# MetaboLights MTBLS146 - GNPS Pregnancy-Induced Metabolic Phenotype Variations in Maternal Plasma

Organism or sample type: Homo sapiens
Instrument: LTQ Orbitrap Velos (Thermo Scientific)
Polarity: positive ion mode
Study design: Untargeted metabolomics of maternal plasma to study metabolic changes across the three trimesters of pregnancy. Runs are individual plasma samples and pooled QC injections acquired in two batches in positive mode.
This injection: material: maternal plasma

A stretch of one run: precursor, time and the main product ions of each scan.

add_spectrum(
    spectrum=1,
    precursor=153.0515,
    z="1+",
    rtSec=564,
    m_z=np.array([95.0946,107.1234,111.1279,121.1035,125.0672,135.0947,136.1133,139.1086]),
    i=np.array([5,17,12,100,44,85,6,9])
)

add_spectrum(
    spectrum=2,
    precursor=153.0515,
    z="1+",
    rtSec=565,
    m_z=np.array([93.0813,95.1325,97.1328,107.0926,109.1508,111.0916,121.0339,125.0695,135.0285,136.1378,139.0496]),
    i=np.array([11,6,5,13,12,17,100,43,79,7,8])
)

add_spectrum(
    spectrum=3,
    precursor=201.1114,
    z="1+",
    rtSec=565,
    m_z=np.array([111.0977,129.0795,146.9925,155.1087,156.1006,169.0470,183.1374]),
    i=np.array([23,71,6,5,5,7,100])
)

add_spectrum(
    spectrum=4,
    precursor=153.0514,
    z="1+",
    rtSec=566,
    m_z=np.array([81.0304,107.0837,109.1288,111.1058,121.0336,125.1384,135.0923,139.1126]),
    i=np.array([5,19,11,12,100,50,82,9])
)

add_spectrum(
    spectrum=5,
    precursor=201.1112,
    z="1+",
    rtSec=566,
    m_z=np.array([111.0670,129.0518,147.1280,155.0071,156.1195,169.0296,183.0648]),
    i=np.array([25,92,8,6,7,6,100])
)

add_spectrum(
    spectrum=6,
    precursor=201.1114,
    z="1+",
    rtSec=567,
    m_z=np.array([111.1125,129.0900,147.1524,155.0576,169.1836,183.1198]),
    i=np.array([25,86,5,5,7,100])
)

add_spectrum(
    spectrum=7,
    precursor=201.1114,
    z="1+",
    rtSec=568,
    m_z=np.array([111.0926,129.0655,147.1633,169.0725,173.1482,183.1018]),
    i=np.array([31,80,7,7,5,100])
)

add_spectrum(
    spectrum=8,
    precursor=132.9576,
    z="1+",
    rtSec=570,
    m_z=np.array([86.0982,87.1063,88.9310,90.0471,101.0266,105.0121]),
    i=np.array([5,9,100,4,42,17])
)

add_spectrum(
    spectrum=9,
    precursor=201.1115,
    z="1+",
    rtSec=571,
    m_z=np.array([111.0929,129.0473,147.1686,168.9898,183.0812]),
    i=np.array([29,94,7,7,100])
)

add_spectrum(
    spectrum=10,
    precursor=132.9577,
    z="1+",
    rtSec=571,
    m_z=np.array([86.0971,87.0174,88.0637,88.9907,100.9873,105.0834]),
    i=np.array([5,10,4,100,51,22])
)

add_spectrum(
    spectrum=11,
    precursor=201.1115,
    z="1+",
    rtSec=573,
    m_z=np.array([111.0909,129.0658,147.0867,154.9949,157.1456,169.1111,183.1125]),
    i=np.array([28,84,6,5,4,8,100])
)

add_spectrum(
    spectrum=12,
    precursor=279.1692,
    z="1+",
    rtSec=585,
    m_z=np.array([120.1340,149.0437,166.0798,205.0375,233.2100,261.1888]),
    i=np.array([9,8,100,8,19,7])
)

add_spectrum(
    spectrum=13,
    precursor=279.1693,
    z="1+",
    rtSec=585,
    m_z=np.array([120.1389,149.0458,166.1179,205.0569,233.1819,261.2447]),
    i=np.array([7,7,100,8,19,8])
)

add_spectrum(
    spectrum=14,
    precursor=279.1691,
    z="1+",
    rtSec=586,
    m_z=np.array([120.1533,149.0821,166.0783,205.0517,233.2104,261.2419]),
    i=np.array([6,8,100,9,20,8])
)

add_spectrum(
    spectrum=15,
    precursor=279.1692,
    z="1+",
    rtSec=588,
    m_z=np.array([86.1231,120.1193,149.0343,166.0831,205.0269,233.1703,261.1582]),
    i=np.array([58,5,12,100,15,19,10])
)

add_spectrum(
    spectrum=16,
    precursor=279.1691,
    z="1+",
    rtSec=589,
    m_z=np.array([149.0913,166.1070,201.0588,205.0271,233.1992,261.2099]),
    i=np.array([25,100,6,29,20,12])
)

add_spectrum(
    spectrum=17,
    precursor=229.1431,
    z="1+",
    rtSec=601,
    m_z=np.array([111.1181,129.1025,147.1047,186.2106,193.1422,197.0878,201.1087,211.1704]),
    i=np.array([5,36,45,4,12,7,7,100])
)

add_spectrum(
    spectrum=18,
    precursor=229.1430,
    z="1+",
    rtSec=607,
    m_z=np.array([111.0908,129.1035,141.0932,147.0691,193.1196,197.0676,211.1595]),
    i=np.array([6,36,4,41,12,7,100])
)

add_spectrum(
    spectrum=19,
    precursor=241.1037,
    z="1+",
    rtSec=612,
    m_z=np.array([132.0976,155.0819,157.2073,181.2007,183.1682,195.1838,196.2314,197.0424,198.1648,199.1672,205.2122,208.1093,209.1179,210.1767,211.0452,212.1619,213.0835,222.1689,223.1718,225.1963,226.2513,227.1679]),
    i=np.array([11,16,8,15,7,23,6,18,9,14,18,7,100,7,11,9,42,9,79,12,18,7])
)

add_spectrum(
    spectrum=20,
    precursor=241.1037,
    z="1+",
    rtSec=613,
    m_z=np.array([155.0773,171.1689,179.1621,180.2142,181.1247,193.1772,194.1173,195.1454,196.1272,197.0408,198.1093,199.2505,205.2229,209.1154,211.0576,213.1117,222.0962,223.1398,224.1581,225.1928,226.0718,227.1535]),
    i=np.array([11,6,20,37,34,7,20,29,5,18,8,12,9,88,14,30,43,100,11,11,12,9])
)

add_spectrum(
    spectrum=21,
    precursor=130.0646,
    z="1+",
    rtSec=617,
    m_z=np.array([84.0898,85.0874,87.0208,99.0717,102.1211,103.0470,113.1470]),
    i=np.array([100,11,43,7,25,21,23])
)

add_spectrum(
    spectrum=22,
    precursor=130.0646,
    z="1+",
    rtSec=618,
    m_z=np.array([74.0450,84.1025,85.0564,86.0516,87.0041,88.1096,99.0310,100.1072,101.0761,102.0640,112.0851,113.0662]),
    i=np.array([67,100,12,14,45,11,5,6,4,30,27,18])
)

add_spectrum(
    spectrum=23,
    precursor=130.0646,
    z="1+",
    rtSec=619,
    m_z=np.array([70.0648,74.0617,84.0960,85.0854,87.0103,98.0440,100.0485,100.9260,102.0800,103.0793,113.1250]),
    i=np.array([5,66,100,14,40,13,5,4,25,16,15])
)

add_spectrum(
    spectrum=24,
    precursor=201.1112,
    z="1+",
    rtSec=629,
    m_z=np.array([111.0738,129.0826,147.0831,169.1054,173.1390,183.1455]),
    i=np.array([27,86,7,5,7,100])
)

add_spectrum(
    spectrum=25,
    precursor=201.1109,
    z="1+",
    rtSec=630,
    m_z=np.array([111.0810,129.0867,147.0774,159.1415,169.0693,173.1506,183.1008]),
    i=np.array([24,78,5,5,6,5,100])
)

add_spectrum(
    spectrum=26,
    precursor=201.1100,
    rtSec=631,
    m_z=np.array([101.1142,111.0586,129.0370,147.0594,173.1339,183.0957]),
    i=np.array([5,23,82,7,6,100])
)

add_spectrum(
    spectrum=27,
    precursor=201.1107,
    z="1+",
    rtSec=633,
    m_z=np.array([111.0407,129.0248,146.9050,155.0838,159.1927,169.0648,173.0861,183.0328,184.0645]),
    i=np.array([25,80,5,4,5,6,7,100,5])
)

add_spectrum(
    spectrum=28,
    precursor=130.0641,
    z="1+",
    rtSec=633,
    m_z=np.array([84.0578,86.0262,87.0054,98.1086,113.1484]),
    i=np.array([100,6,20,5,17])
)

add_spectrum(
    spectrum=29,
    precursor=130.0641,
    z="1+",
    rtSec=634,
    m_z=np.array([56.0047,86.1226,87.0331,99.1384,100.1219,101.0342]),
    i=np.array([11,50,100,38,7,11])
)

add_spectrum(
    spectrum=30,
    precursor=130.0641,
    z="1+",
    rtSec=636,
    m_z=np.array([84.0818,87.0360,91.0568,98.0251,100.0464,112.1266]),
    i=np.array([100,32,9,29,6,27])
)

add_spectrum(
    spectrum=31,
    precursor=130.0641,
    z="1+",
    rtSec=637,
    m_z=np.array([56.0389,80.9089,85.0202,86.1121,87.0657,101.0617,112.0989,127.1088]),
    i=np.array([15,8,11,31,79,9,100,17])
)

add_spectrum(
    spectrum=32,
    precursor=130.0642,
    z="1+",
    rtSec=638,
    m_z=np.array([85.0590,87.0864,99.0616,101.0934,103.1184,110.1370,112.1190,113.0710]),
    i=np.array([70,91,44,7,16,33,68,100])
)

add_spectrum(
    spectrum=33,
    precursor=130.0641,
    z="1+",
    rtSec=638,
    m_z=np.array([84.0315,85.0726,86.0641,87.0226,91.1185,98.0888,102.0221,112.0924,113.0639]),
    i=np.array([100,6,13,46,6,16,23,20,9])
)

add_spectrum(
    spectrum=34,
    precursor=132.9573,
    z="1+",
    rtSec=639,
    m_z=np.array([87.0020,88.9383,91.0274,101.0150,105.1015]),
    i=np.array([10,81,6,56,100])
)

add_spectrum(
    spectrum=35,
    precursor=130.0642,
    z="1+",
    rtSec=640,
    m_z=np.array([84.0450,85.0355,86.0779,87.0286,99.1288,101.1245,103.0635,113.1154]),
    i=np.array([100,15,14,52,12,6,10,21])
)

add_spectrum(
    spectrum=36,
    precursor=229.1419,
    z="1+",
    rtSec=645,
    m_z=np.array([70.0861,88.0836,102.1182,111.1335,129.1018,141.1174,147.0054,183.1110,185.1216,187.1009,193.1356,197.0688,211.1124]),
    i=np.array([4,38,10,5,35,5,42,4,5,10,13,6,100])
)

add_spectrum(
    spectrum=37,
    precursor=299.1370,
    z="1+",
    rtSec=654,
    m_z=np.array([198.0892,211.1159,212.1545,225.1308,226.1680,238.1808,239.1705,240.1913,253.2044,254.1982,255.2305,256.2329,257.2128,269.2075,271.2494,272.2132,281.2305,282.1999,284.1944]),
    i=np.array([5,5,6,5,11,7,14,19,5,16,13,6,14,4,100,9,9,16,26])
)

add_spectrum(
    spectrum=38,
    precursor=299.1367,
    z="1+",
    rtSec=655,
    m_z=np.array([198.1305,211.1646,212.1456,225.1431,226.1673,227.1477,238.1702,239.1740,240.1592,253.2210,254.1860,255.2052,256.1828,257.2141,269.1811,271.1898,272.2140,281.2223,282.2047,284.1942]),
    i=np.array([6,6,7,6,13,5,8,18,22,5,15,16,7,15,4,100,11,11,15,28])
)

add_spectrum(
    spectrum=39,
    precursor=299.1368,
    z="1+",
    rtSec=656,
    m_z=np.array([198.0904,211.1429,212.1652,225.1352,226.1425,227.1475,238.1558,239.1537,240.1661,253.1894,254.1714,255.2142,256.1987,257.2018,269.1895,271.1809,272.1902,281.2196,282.1978,284.1888]),
    i=np.array([6,6,8,7,16,5,7,18,23,5,15,21,8,21,5,100,12,12,17,27])
)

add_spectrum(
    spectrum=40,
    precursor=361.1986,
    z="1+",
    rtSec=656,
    m_z=np.array([121.1348,145.1442,163.1611,171.1544,239.2432,241.1964,265.2437,267.2581,279.2784,283.2708,285.2615,289.2357,295.2710,297.2948,299.2843,301.2561,307.2986,313.3175,315.3236,325.2944,329.2291,343.2997]),
    i=np.array([8,7,67,7,8,10,20,25,14,30,20,8,12,15,17,25,26,25,8,42,9,100])
)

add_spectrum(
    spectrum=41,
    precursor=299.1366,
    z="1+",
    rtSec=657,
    m_z=np.array([198.1163,211.1173,212.1255,225.1324,226.1404,227.1670,238.2684,239.1729,240.1628,241.1985,253.1674,254.1727,255.2024,256.1770,257.1755,269.2916,271.1974,272.1837,281.2446,282.2124,284.1827,285.1569]),
    i=np.array([6,6,10,9,18,9,7,25,30,5,7,14,25,10,25,6,100,13,18,16,29,4])
)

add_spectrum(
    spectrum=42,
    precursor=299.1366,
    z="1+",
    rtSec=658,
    m_z=np.array([198.1349,211.1544,212.1359,225.1389,226.1261,227.1477,238.2010,239.1610,240.1527,253.2061,254.1827,255.2378,256.2272,257.1807,269.1403,271.2256,272.1974,281.2218,282.1904,284.1958,285.2340]),
    i=np.array([7,6,10,10,20,10,6,24,26,8,11,27,9,26,6,100,12,19,15,26,4])
)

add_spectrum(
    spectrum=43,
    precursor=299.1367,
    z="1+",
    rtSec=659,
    m_z=np.array([198.1325,211.1685,212.1516,225.1373,226.1944,227.1859,238.2172,239.2005,240.1846,241.2366,253.1963,254.2047,255.2315,256.2416,257.2093,267.2413,269.2314,271.2161,272.2090,281.2470,282.2329,284.2248]),
    i=np.array([9,8,11,14,22,10,6,29,33,6,13,13,34,9,26,9,9,100,15,32,19,29])
)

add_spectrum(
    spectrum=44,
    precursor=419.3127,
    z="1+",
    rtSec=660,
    m_z=np.array([127.1293,149.0242,266.1970,275.1533,293.2455,375.3300,387.3258,391.3307,401.3534,402.3422]),
    i=np.array([38,18,6,100,35,6,7,7,17,4])
)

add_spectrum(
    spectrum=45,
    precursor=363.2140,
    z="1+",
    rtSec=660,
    m_z=np.array([121.1273,209.1704,223.1745,225.1901,239.2100,241.2244,243.2562,249.2334,251.2405,263.2591,267.2748,269.2843,279.2413,281.2867,285.2741,291.2824,297.2865,299.3002,309.3024,315.2943,327.2984,345.3006]),
    i=np.array([12,4,6,6,4,8,5,8,9,5,29,16,8,16,6,17,24,6,68,9,100,57])
)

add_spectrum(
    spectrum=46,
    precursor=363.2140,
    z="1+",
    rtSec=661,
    m_z=np.array([121.1220,147.1460,223.2007,225.2207,241.2214,249.2751,251.2199,267.2709,269.3084,279.2937,281.2431,285.3266,291.2999,297.2802,299.3166,309.3296,315.2959,327.3025,345.3242]),
    i=np.array([10,4,6,5,8,7,7,25,13,8,16,5,19,20,5,59,6,100,54])
)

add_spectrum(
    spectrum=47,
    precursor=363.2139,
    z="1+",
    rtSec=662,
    m_z=np.array([121.1295,147.1159,223.2738,225.1980,241.2085,249.2784,251.2287,263.2626,267.2806,269.2901,279.2741,285.2755,291.2841,297.3039,299.3122,309.3300,315.3642,327.3458,345.3477]),
    i=np.array([11,5,5,4,7,9,8,4,30,13,7,5,16,20,5,58,7,100,54])
)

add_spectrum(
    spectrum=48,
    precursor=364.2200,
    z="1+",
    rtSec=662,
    m_z=np.array([121.0934,122.0662,224.1935,226.2625,242.2147,250.2766,252.2126,264.2340,268.2491,270.2432,280.2445,282.2427,292.2277,298.2910,300.3155,310.2939,316.3282,327.3726,328.2953,346.3037]),
    i=np.array([8,4,4,4,6,7,8,5,21,10,7,14,14,19,7,59,6,6,100,60])
)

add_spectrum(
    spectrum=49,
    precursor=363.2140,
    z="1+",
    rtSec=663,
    m_z=np.array([121.1186,223.1770,225.2821,241.2140,249.2327,251.2153,263.2715,267.2550,279.2545,281.2599,285.2815,291.2541,297.2585,299.2812,309.3027,315.3017,327.2733,345.3334]),
    i=np.array([11,5,6,8,10,9,5,28,8,15,7,16,22,5,65,9,100,58])
)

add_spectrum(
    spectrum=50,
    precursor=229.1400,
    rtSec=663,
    m_z=np.array([129.1018,147.1110,173.1778,183.1169,187.1985,193.1769,194.1710,197.1767,201.2097,211.1195,212.2044]),
    i=np.array([31,45,7,4,7,8,5,10,7,100,9])
)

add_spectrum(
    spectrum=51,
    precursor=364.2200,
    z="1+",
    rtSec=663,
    m_z=np.array([121.0855,242.2241,250.1753,252.1862,264.2527,266.2687,267.2140,268.2621,270.2334,280.2079,282.2478,286.2320,292.2638,298.2714,300.2832,310.2734,316.2646,327.3181,328.2744,328.9337,345.3862,346.2950]),
    i=np.array([9,6,9,8,6,5,5,29,13,7,15,4,17,22,7,65,7,5,100,4,4,65])
)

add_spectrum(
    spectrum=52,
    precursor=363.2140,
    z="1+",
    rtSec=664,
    m_z=np.array([121.1233,187.1025,223.2674,225.2618,241.2055,249.2376,251.2324,263.2624,267.2549,269.2957,279.2572,281.2781,285.2709,291.2663,297.2978,299.3130,309.2899,315.3254,327.3132,345.3048]),
    i=np.array([11,5,5,5,8,8,8,5,28,14,8,16,4,17,21,5,64,8,100,53])
)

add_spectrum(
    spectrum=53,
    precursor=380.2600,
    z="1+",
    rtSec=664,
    m_z=np.array([121.0115,138.9983,153.0243,167.0485,181.0428,209.1138,210.0654,279.2235,280.1995]),
    i=np.array([4,10,5,37,9,19,100,35,50])
)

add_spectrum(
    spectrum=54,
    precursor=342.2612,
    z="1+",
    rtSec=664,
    m_z=np.array([163.1668,181.1431,283.2138]),
    i=np.array([19,28,100])
)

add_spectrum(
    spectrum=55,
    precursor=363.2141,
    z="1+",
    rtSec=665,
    m_z=np.array([121.1145,223.2247,225.2163,241.2024,249.2633,251.2346,263.2665,267.2389,269.2806,279.2515,281.2831,285.2672,291.2761,297.2888,299.2841,309.2999,315.2762,327.3057,345.3015]),
    i=np.array([9,6,5,7,7,8,6,28,14,7,15,5,17,21,6,56,7,100,51])
)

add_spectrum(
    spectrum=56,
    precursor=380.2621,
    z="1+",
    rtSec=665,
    m_z=np.array([139.0079,152.9897,167.0200,181.0211,209.0814,210.0541,279.2122,280.1740]),
    i=np.array([7,5,20,10,21,100,17,24])
)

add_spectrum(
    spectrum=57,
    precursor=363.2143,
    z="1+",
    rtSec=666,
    m_z=np.array([121.0860,187.1996,223.1432,225.1823,241.1952,249.2067,251.2381,263.2413,267.2434,269.2795,279.2700,281.2549,285.2885,291.2827,297.2732,299.2982,309.2725,315.3004,327.2643,327.9612,345.2925]),
    i=np.array([12,4,5,4,7,8,7,4,31,16,9,15,6,17,20,5,60,9,100,5,57])
)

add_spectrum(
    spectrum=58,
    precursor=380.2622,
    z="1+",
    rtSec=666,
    m_z=np.array([139.0637,153.0729,167.0717,181.0874,209.1305,210.1089,279.2878,280.2678]),
    i=np.array([6,5,13,10,21,100,10,15])
)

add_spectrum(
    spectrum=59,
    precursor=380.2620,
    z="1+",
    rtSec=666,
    m_z=np.array([139.0568,153.0320,167.0409,181.0612,209.1352,210.1023,279.2582,280.2242]),
    i=np.array([6,5,10,11,22,100,8,10])
)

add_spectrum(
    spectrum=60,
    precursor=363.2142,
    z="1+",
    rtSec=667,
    m_z=np.array([121.1117,201.1375,223.1570,225.1780,241.2063,249.2345,251.2022,263.2422,267.2473,269.2426,279.2401,281.2463,285.2425,291.2461,297.2767,299.2474,309.2968,315.3021,327.2842,345.2870]),
    i=np.array([11,5,5,5,7,9,7,5,29,13,8,17,5,16,20,6,61,7,100,51])
)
